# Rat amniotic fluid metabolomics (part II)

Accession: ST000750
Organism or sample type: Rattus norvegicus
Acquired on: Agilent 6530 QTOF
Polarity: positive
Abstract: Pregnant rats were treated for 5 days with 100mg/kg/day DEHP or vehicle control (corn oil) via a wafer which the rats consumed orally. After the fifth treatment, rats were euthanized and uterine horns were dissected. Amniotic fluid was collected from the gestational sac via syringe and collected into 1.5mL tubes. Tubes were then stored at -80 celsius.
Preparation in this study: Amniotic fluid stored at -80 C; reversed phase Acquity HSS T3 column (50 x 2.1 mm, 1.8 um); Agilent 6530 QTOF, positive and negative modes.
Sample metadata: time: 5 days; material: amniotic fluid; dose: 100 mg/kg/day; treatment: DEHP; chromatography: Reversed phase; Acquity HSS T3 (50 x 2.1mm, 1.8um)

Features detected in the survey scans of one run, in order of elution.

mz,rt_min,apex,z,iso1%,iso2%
209.096,11.08,3.4e3,-,-,-
127.987,11.09,2.8e3,-,-,-
145.954,11.10,2.0e3,-,-,-
144.983,11.10,2.0e3,-,-,-
227.126,11.11,3.0e3,-,-,-
235.097,11.12,1.9e3,-,-,-
173.978,11.15,1.9e3,-,-,-
163.040,11.16,9.5e3,1,18,-
137.524,11.16,3.4e3,-,-,-
195.064,11.16,2.9e3,-,-,-
200.025,11.17,1.8e3,-,-,-
136.040,11.18,1.8e3,-,-,-
613.339,11.22,2.1e3,1,27,-
140.990,11.22,2.0e3,-,-,-
151.037,11.28,2.5e3,-,-,-
144.985,11.29,2.4e3,-,-,-
139.966,11.29,2.1e3,-,-,-
229.142,11.33,7.3e3,1,12,-
178.123,11.38,1.9e3,-,-,-
194.118,11.39,4.3e3,-,-,-
136.040,11.45,1.9e3,-,-,-
186.992,11.48,2.3e3,-,-,-
310.202,11.53,2.3e3,-,-,-
173.976,11.53,1.8e3,-,-,-
588.409,11.54,3.1e3,1,36,13
211.096,11.57,3.7e3,1,21,-
333.142,11.58,3.1e3,1,20,-
222.960,11.58,2.4e3,-,-,-
333.146,11.58,2.8e3,1,22,-
144.986,11.63,2.0e3,-,-,-
139.968,11.65,2.0e3,-,-,-
186.991,11.67,2.3e3,-,-,-
213.066,11.68,6.0e3,-,-,-
191.084,11.68,3.0e3,1,24,-
340.179,11.69,1.9e3,-,-,-
170.990,11.71,2.1e3,-,-,-
139.966,11.71,2.0e3,-,-,-
143.032,11.73,2.2e3,-,-,-
184.991,11.74,5.0e3,-,-,-
136.041,11.74,2.0e3,-,-,-
143.033,11.74,2.2e3,-,-,-
136.041,11.84,1.9e3,-,-,-
149.003,11.84,2.7e3,-,-,-
140.989,11.85,2.0e3,-,-,-
361.140,11.89,5.7e3,1,23,-
383.123,11.89,2.0e3,1,24,-
186.993,11.93,2.4e3,-,-,-
145.956,11.93,2.2e3,-,-,-
140.994,11.95,2.0e3,-,-,-
227.126,11.96,2.2e3,-,-,-
227.128,11.97,2.0e3,-,-,-
333.145,12.01,2.6e3,1,29,-
209.115,12.08,1.9e3,-,-,-
186.990,12.09,2.1e3,-,-,-
186.993,12.14,2.3e3,-,-,-
362.192,12.14,2.1e3,-,-,-
136.041,12.14,2.0e3,-,-,-
140.993,12.14,2.2e3,-,-,-
173.976,12.15,1.8e3,-,-,-
237.143,12.16,2.0e3,-,-,-
355.128,12.17,2.4e3,-,-,-
301.120,12.18,2.3e3,-,-,-
170.987,12.23,1.8e3,-,-,-
168.986,12.24,2.3e3,-,-,-
144.985,12.26,2.4e3,-,-,-
116.028,12.27,2.2e3,-,-,-
126.550,12.28,2.2e3,-,-,-
139.966,12.33,2.3e3,-,-,-
184.991,12.34,5.0e3,-,-,-
170.989,12.40,1.8e3,-,-,-
139.965,12.54,2.1e3,-,-,-
222.146,12.58,2.0e3,-,-,-
254.173,12.59,2.2e3,-,-,-
186.991,12.59,2.9e3,-,-,-
136.041,12.63,2.1e3,-,-,-
140.987,12.64,2.3e3,-,-,-
149.005,12.66,2.2e3,-,-,-
173.978,12.69,2.1e3,-,-,-
186.993,12.70,2.4e3,-,-,-
144.986,12.75,2.3e3,-,-,-
140.990,12.76,2.3e3,-,-,-
136.040,12.79,2.2e3,-,-,-
139.968,12.80,1.8e3,-,-,-
317.190,12.81,2.2e3,1,21,-
166.086,12.90,2.6e3,-,-,-
139.966,12.97,2.8e3,-,-,-
249.128,13.02,2.2e3,-,-,-
173.979,13.03,1.8e3,-,-,-
143.996,13.04,6.0e3,-,-,-
315.138,13.04,2.1e3,1,29,-
166.086,13.15,3.3e3,-,-,-
186.991,13.15,2.8e3,-,-,-
203.104,13.17,2.8e3,-,-,-
129.026,13.20,1.8e3,-,-,-
142.967,13.29,6.6e3,-,-,-
136.041,13.32,2.1e3,-,-,-
140.993,13.33,2.3e3,-,-,-
222.960,13.34,2.5e3,-,-,-
168.016,13.34,1.8e3,-,-,-
149.002,13.35,2.4e3,-,-,-
333.133,13.37,4.2e3,1,17,-
315.134,13.44,2.2e3,-,-,-
170.988,13.46,2.0e3,-,-,-
173.976,13.48,2.0e3,-,-,-
186.990,13.49,2.7e3,-,-,-
170.990,13.50,2.3e3,-,-,-
347.161,13.52,4.4e3,1,21,-
236.072,13.54,6.7e3,1,13,10
129.026,13.54,1.9e3,-,-,-
214.089,13.54,2.2e3,-,-,-
173.979,13.55,1.9e3,-,-,-
249.112,13.62,2.8e3,-,-,-
136.044,13.72,2.0e3,-,-,-
186.992,13.73,2.7e3,-,-,-
140.990,13.74,2.6e3,-,-,-
185.117,13.76,4.9e3,1,16,-
132.003,13.79,4.8e3,-,-,-
140.990,13.89,2.5e3,-,-,-
156.991,13.89,2.0e3,-,-,-
129.026,13.92,2.2e3,-,-,-
261.113,13.92,1.8e3,-,-,-
136.041,13.94,2.2e3,-,-,-
173.977,13.94,2.0e3,-,-,-
170.991,13.96,1.8e3,-,-,-
347.162,13.97,4.2e3,1,20,-
127.983,13.99,3.4e3,-,-,-
143.032,13.99,2.6e3,-,-,-
271.151,13.99,1.8e3,-,-,-
315.134,14.04,2.0e3,-,-,-
173.979,14.05,2.2e3,-,-,-
140.988,14.06,2.4e3,-,-,-
168.984,14.10,3.8e3,-,-,-
129.025,14.11,2.2e3,-,-,-
209.116,14.18,7.8e3,-,-,-
144.985,14.18,2.7e3,-,-,-
155.107,14.18,2.4e3,-,-,-
136.040,14.19,2.1e3,-,-,-
170.989,14.20,2.0e3,-,-,-
252.156,14.20,1.8e3,-,-,-
345.207,14.24,2.8e3,1,26,-
139.967,14.25,2.5e3,-,-,-
129.027,14.27,2.1e3,-,-,-
136.042,14.28,2.1e3,-,-,-
139.967,14.30,2.3e3,-,-,-
136.039,14.39,1.9e3,-,-,-
173.977,14.40,2.2e3,-,-,-
257.154,14.40,2.0e3,1,22,-
213.146,14.41,8.7e3,-,-,-
139.966,14.42,2.6e3,-,-,-
186.990,14.45,2.9e3,-,-,-
140.986,14.45,2.6e3,-,-,-
139.967,14.49,3.0e3,-,-,-
315.131,14.49,2.0e3,-,-,-
140.990,14.50,2.6e3,-,-,-
129.028,14.50,2.1e3,-,-,-
237.162,14.50,4.0e3,-,-,-
254.173,14.51,1.8e3,-,-,-
399.179,14.54,8.7e3,1,29,-
178.563,14.54,3.4e3,-,-,-
923.013,14.54,2.2e3,-,-,-
187.569,14.55,1.9e3,2,23,-
158.044,14.55,2.1e3,-,-,-
170.989,14.56,1.9e3,-,-,-
115.061,14.61,1.9e3,-,-,-
227.165,14.62,1.9e3,-,-,-
59.050,14.64,4.4e3,-,-,-
115.111,14.64,3.5e3,-,-,-
136.039,14.64,2.2e3,-,-,-
275.117,14.65,3.3e3,-,-,-
191.164,14.65,5.5e3,-,-,-
275.120,14.65,3.0e3,-,-,-
149.009,14.66,2.4e3,-,-,-
192.140,14.69,3.7e3,-,-,-
149.004,14.69,2.2e3,-,-,-
315.122,14.70,7.8e3,1,21,-
216.196,14.70,8.8e3,1,16,-
156.990,14.75,2.1e3,-,-,-
129.028,14.76,2.1e3,-,-,-
170.990,14.76,2.0e3,-,-,-
300.280,14.77,2.5e3,2,57,-
139.969,14.77,2.2e3,-,-,-
168.984,14.80,3.5e3,-,-,-
140.986,14.81,2.3e3,-,-,-
186.990,14.84,2.9e3,-,-,-
143.032,14.85,2.6e3,-,-,-
144.984,14.85,2.8e3,-,-,-
194.118,14.88,3.7e3,-,-,-
324.226,14.89,2.5e3,-,-,-
149.004,14.89,2.0e3,-,-,-
277.144,14.90,4.4e3,-,-,-
168.016,14.90,2.0e3,-,-,-
140.990,14.94,2.8e3,-,-,-
265.145,14.95,2.8e3,-,-,-
170.988,15.00,1.9e3,-,-,-
177.055,15.01,4.3e3,-,-,-
143.033,15.02,2.4e3,-,-,-
140.068,15.05,2.3e3,-,-,-
347.185,15.06,3.5e3,1,23,-
129.026,15.06,2.0e3,-,-,-
186.987,15.07,3.1e3,-,-,-
151.558,15.10,3.6e3,-,-,-
261.086,15.10,2.0e3,-,-,-
129.029,15.10,1.8e3,-,-,-
307.087,15.10,3.8e3,-,-,-
302.107,15.10,3.3e3,-,-,-
205.016,15.10,2.8e3,-,-,-
57.071,15.10,2.5e3,-,-,-
136.041,15.16,2.1e3,-,-,-
144.984,15.20,2.9e3,-,-,-
149.004,15.25,2.1e3,-,-,-
140.993,15.25,2.7e3,-,-,-
307.092,15.26,2.3e3,-,-,-
173.976,15.29,2.2e3,-,-,-
255.157,15.29,2.0e3,-,-,-
129.027,15.32,2.3e3,-,-,-
139.967,15.34,2.7e3,-,-,-
279.160,15.35,6.5e3,1,18,-
301.142,15.35,5.7e3,-,-,-
165.092,15.35,2.7e3,-,-,-
179.570,15.35,2.0e3,-,-,-
300.133,15.35,1.9e3,-,-,-
278.153,15.35,2.9e3,-,-,-
317.137,15.45,5.6e3,1,21,-
347.222,15.46,4.1e3,1,25,-
337.120,15.46,1.9e3,-,-,-
369.205,15.47,4.8e3,1,25,-
315.136,15.47,3.3e3,1,30,-
170.991,15.50,2.0e3,-,-,-
299.127,15.51,9.1e3,1,20,8
265.178,15.54,6.0e3,1,19,-
139.969,15.55,2.1e3,-,-,-
273.113,15.55,2.1e3,-,-,-
143.032,15.56,2.6e3,-,-,-
179.110,15.56,1.9e3,-,-,-
273.109,15.58,1.9e3,-,-,-
143.031,15.62,2.7e3,-,-,-
222.960,15.63,2.2e3,-,-,-
149.004,15.65,2.0e3,-,-,-
315.136,15.66,4.8e3,1,32,-
337.117,15.66,2.5e3,1,27,-
170.989,15.69,1.9e3,-,-,-
151.036,15.71,2.6e3,-,-,-
139.969,15.71,2.3e3,-,-,-
136.040,15.72,1.9e3,-,-,-
261.097,15.75,2.2e3,-,-,-
247.132,15.78,3.1e3,1,20,-
156.993,15.78,1.9e3,-,-,-
186.991,15.80,2.7e3,-,-,-
353.099,15.80,2.3e3,-,-,-
394.071,15.80,2.1e3,1,27,-
161.118,15.80,2.0e3,-,-,-
347.081,15.80,9.2e3,1,21,-
149.022,15.80,9.2e3,-,-,-
143.106,15.80,6.8e3,1,17,-
388.108,15.80,3.1e3,1,31,-
161.116,15.80,2.2e3,-,-,-
174.045,15.81,6.0e3,2,20,-
237.146,15.81,4.3e3,-,-,-
173.976,15.82,2.0e3,-,-,-
141.573,15.85,2.5e3,-,-,-
282.140,15.85,2.3e3,-,-,-
245.191,15.86,3.5e3,-,-,-
162.087,15.86,2.6e3,2,20,-
129.029,15.87,2.3e3,-,-,-
142.068,15.87,1.9e3,-,-,-
129.025,15.88,2.1e3,-,-,-
245.115,15.89,9.9e3,1,15,-
140.989,15.90,2.7e3,-,-,-
223.134,15.90,4.8e3,-,-,-
222.958,15.93,2.0e3,-,-,-
149.004,15.94,2.0e3,-,-,-
136.039,15.95,2.2e3,-,-,-
129.029,15.96,2.4e3,-,-,-
237.148,15.96,1.9e3,-,-,-
225.145,15.97,2.7e3,-,-,-
245.101,15.99,8.2e3,-,-,-
247.131,15.99,4.7e3,1,18,-
225.148,15.99,2.6e3,-,-,-
140.963,16.04,2.3e3,-,-,-
151.036,16.06,2.4e3,-,-,-
143.031,16.07,2.5e3,-,-,-
140.988,16.08,2.9e3,-,-,-
173.975,16.08,2.2e3,-,-,-
265.178,16.09,3.9e3,-,-,-
129.028,16.11,2.3e3,-,-,-
139.967,16.12,2.8e3,-,-,-
266.157,16.14,2.7e3,-,-,-
97.970,16.15,5.6e3,-,-,-
193.157,16.15,2.3e3,-,-,-
154.088,16.15,2.0e3,-,-,-
161.096,16.17,6.3e3,2,25,-
312.149,16.17,6.0e3,1,22,-
268.188,16.17,5.8e3,-,-,-
211.168,16.17,3.3e3,-,-,-
133.576,16.17,3.1e3,-,-,-
477.367,16.17,2.7e3,1,37,-
140.583,16.17,2.6e3,-,-,-
298.181,16.17,2.2e3,-,-,-
222.960,16.17,2.2e3,-,-,-
266.154,16.18,2.7e3,-,-,-
183.080,16.20,2.3e3,1,22,-
136.039,16.21,1.9e3,-,-,-
140.993,16.22,3.1e3,-,-,-
140.962,16.22,2.1e3,-,-,-
129.026,16.24,2.5e3,-,-,-
170.991,16.25,2.1e3,-,-,-
149.005,16.25,1.9e3,-,-,-
140.989,16.27,3.1e3,-,-,-
168.985,16.28,3.9e3,-,-,-
249.184,16.36,4.0e3,-,-,-
156.991,16.36,2.0e3,-,-,-
271.167,16.36,4.0e3,1,22,-
269.132,16.36,1.9e3,-,-,-
194.118,16.38,3.8e3,-,-,-
143.032,16.40,2.9e3,-,-,-
168.986,16.41,3.1e3,-,-,-
222.958,16.43,2.1e3,-,-,-
129.026,16.47,2.7e3,-,-,-
170.987,16.47,1.9e3,-,-,-
140.962,16.48,2.3e3,-,-,-
409.164,16.49,8.3e3,1,27,6
140.994,16.49,2.9e3,-,-,-
151.038,16.52,2.1e3,-,-,-
289.178,16.53,4.6e3,1,19,-
140.989,16.54,3.2e3,-,-,-
224.097,16.59,5.1e3,-,-,-
271.090,16.59,2.8e3,1,27,-
271.164,16.59,2.3e3,-,-,-
140.962,16.60,2.2e3,-,-,-
329.137,16.62,7.4e3,1,27,-
136.040,16.64,1.9e3,-,-,-
255.158,16.67,1.9e3,-,-,-
275.163,16.71,2.5e3,-,-,-
271.167,16.71,3.1e3,-,-,-
257.116,16.74,5.7e3,1,16,-
214.916,16.74,2.3e3,-,-,-
365.175,16.76,2.4e3,-,-,-
299.166,16.77,2.2e3,-,-,-
214.918,16.81,2.5e3,-,-,-
168.016,16.82,2.4e3,-,-,-
156.991,16.82,2.0e3,-,-,-
293.158,16.83,2.3e3,-,-,-
273.144,16.87,1.9e3,-,-,-
246.152,16.89,3.9e3,-,-,-
129.027,16.89,2.9e3,-,-,-
170.990,16.89,1.9e3,-,-,-
186.988,16.90,3.8e3,-,-,-
245.151,16.91,6.1e3,-,-,-
140.993,16.91,3.5e3,-,-,-
139.967,16.91,3.0e3,-,-,-
178.123,16.91,1.9e3,-,-,-
223.167,16.92,2.5e3,-,-,-
348.991,16.94,3.6e3,1,17,104
139.970,16.97,2.3e3,-,-,-
140.962,16.98,2.3e3,-,-,-
257.171,16.99,4.3e3,-,-,-
391.211,17.03,2.8e3,-,-,-
251.133,17.04,2.8e3,-,-,-
271.188,17.04,2.0e3,-,-,-
273.111,17.05,9.1e3,1,18,-
214.919,17.05,2.4e3,-,-,-
259.095,17.06,5.4e3,-,-,-
152.948,17.09,1.9e3,-,-,-
170.989,17.11,1.9e3,-,-,-
331.153,17.12,5.9e3,1,17,-
142.030,17.12,2.8e3,-,-,-
249.113,17.13,5.4e3,1,22,-
207.136,17.13,2.5e3,-,-,-
136.042,17.14,2.0e3,-,-,-
228.136,17.15,3.4e3,-,-,-
302.268,17.15,2.7e3,1,24,-
206.154,17.16,2.2e3,-,-,-
371.185,17.18,2.9e3,1,22,-
318.300,17.18,2.0e3,-,-,-
140.989,17.20,3.1e3,-,-,-
293.160,17.20,2.4e3,-,-,-
129.026,17.21,3.1e3,-,-,-
923.013,17.21,1.9e3,-,-,-
140.962,17.23,2.2e3,-,-,-
136.040,17.23,2.2e3,-,-,-
275.160,17.24,2.7e3,-,-,-
143.031,17.24,2.5e3,-,-,-
827.076,17.28,2.2e3,-,-,-
826.077,17.29,3.2e3,3,116,-
271.168,17.30,6.0e3,1,23,-
293.165,17.30,1.9e3,-,-,-
173.977,17.31,2.2e3,-,-,-
230.248,17.32,8.2e3,1,17,-
195.584,17.32,6.3e3,-,-,-
282.203,17.32,2.7e3,1,31,-
214.253,17.33,4.9e3,1,17,-
173.975,17.33,2.0e3,-,-,-
376.261,17.35,2.7e3,1,38,-
195.104,17.38,9.2e3,-,-,-
149.060,17.38,2.3e3,-,-,-
252.125,17.40,1.9e3,-,-,-
178.582,17.41,2.0e3,-,-,-
277.179,17.44,4.4e3,1,19,-
227.165,17.45,4.6e3,-,-,-
311.117,17.45,3.5e3,-,-,-
